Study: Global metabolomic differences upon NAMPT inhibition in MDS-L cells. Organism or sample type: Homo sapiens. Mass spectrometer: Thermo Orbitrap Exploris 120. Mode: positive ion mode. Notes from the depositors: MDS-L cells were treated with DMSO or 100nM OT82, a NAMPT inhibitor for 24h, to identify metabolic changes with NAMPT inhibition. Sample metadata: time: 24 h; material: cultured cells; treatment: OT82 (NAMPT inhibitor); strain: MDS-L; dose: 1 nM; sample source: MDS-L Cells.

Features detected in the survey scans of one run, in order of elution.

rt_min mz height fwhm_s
3.90 98.984 2.7e5 8
3.90 201.976 1.7e5 7
3.90 117.026 1.7e5 11
3.91 779.701 1.7e5 2
3.91 224.992 1.6e5 5
3.91 94.003 1.5e5 3
3.91 249.913 1.5e5 4
3.91 193.999 1.2e5 13
3.91 101.011 1.8e5 5
3.92 284.911 4.4e5 4
3.92 286.906 2.2e5 4
3.92 266.938 1.8e5 5
3.92 354.841 1.7e5 4
3.92 199.029 1.5e5 8
3.92 950.255 1.2e5 2
3.92 93.004 3.5e5 8
3.92 102.010 2.2e5 7
3.92 281.914 1.7e5 4
3.92 103.009 1.6e5 4
3.92 118.029 1.4e5 12
3.92 122.964 1.4e5 2
3.92 242.884 1.9e5 8
3.92 99.515 1.2e5 1
3.92 226.012 1.1e5 3
3.93 181.996 2.5e5 2
3.93 950.714 1.6e5 2
3.94 239.889 1.6e5 8
3.94 112.024 1.2e5 3
3.94 165.983 4.3e5 9
3.94 779.337 2.0e5 3
3.95 254.915 2.4e5 7
3.95 131.930 2.1e5 12
3.95 160.971 1.2e5 2
3.95 387.814 1.2e5 7
3.95 102.128 9.7e4 2
3.96 119.029 4.4e5 2
3.96 138.495 1.9e5 4
3.96 169.006 1.7e5 9
3.96 213.983 1.3e5 6
3.96 132.977 1.2e5 2
